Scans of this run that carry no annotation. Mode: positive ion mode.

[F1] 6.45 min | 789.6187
58.9588 6
184.0696 100
184.1585 4
185.0768 13
187.8002 5
213.1807 4
505.3654 4
507.8374 5
537.5171 4
789.6124 21

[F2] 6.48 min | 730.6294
57.9387 6
70.0790 5
215.8142 6
401.3016 6
532.2150 5
589.5535 23
600.8883 5
610.6473 6
675.5411 8
730.6229 100

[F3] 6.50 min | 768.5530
164.0118 34
410.2427 26
479.9232 12
509.6156 55
627.1624 11
627.5175 66
627.5789 20
725.5341 33
752.6372 15
768.5527 100

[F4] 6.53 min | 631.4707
82.0741 72
117.0568 86
198.1902 100
246.0198 77
306.8587 79
465.1610 79
474.0457 86
474.5638 83
540.8951 76
578.3491 83

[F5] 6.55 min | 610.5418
69.0704 23
183.0996 30
221.2362 14
292.6845 35
313.2756 30
313.3256 16
337.2700 35
342.0673 13
575.5045 100
575.5566 26

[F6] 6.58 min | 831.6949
86.0997 16
184.0719 100
238.9964 4
369.7503 3
394.4498 4
437.1973 6
465.3393 9
630.6313 3
658.7230 5
831.6865 20

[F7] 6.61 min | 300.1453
43.0395 32
45.0299 21
93.0574 71
106.0666 100
106.1006 14
107.9722 14
118.9951 18
176.0886 12
264.1164 13
300.1431 17

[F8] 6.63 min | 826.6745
60.0417 26
86.0607 25
184.0674 20
245.2219 20
263.2451 26
280.2632 23
384.3725 42
408.3771 42
426.3924 100
646.6025 32

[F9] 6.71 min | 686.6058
101.0616 2
118.1511 2
314.1933 3
416.1186 3
461.4051 3
512.4057 4
524.6883 2
649.5842 2
650.6039 4
686.6147 100

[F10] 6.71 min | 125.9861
40.9701 100
41.6895 9
58.8542 8
60.1711 8
65.1994 8
68.8769 9
79.4797 8
90.5614 8
114.9831 8
120.6185 8

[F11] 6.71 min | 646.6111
53.9644 35
58.0679 20
60.0451 100
280.2583 75
281.2421 45
298.2708 44
390.3692 40
399.3513 19
408.3806 34
628.6097 43

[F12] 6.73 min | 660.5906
73.1067 4
171.1516 3
183.1315 14
202.1689 5
202.8079 4
526.1893 6
557.9652 4
607.6626 4
657.3232 4
660.5866 100

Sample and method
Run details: run type: pooled QC; method: Q-TOF LC-MS/MS positive mode
Title: Metabolomics Workbench ST000330 - GNPS - Effects of Zinc on GI tract metabolites (Part 1: Esophagus)
Keywords: Metabolomics Workbench, ST000330, Metabolomics
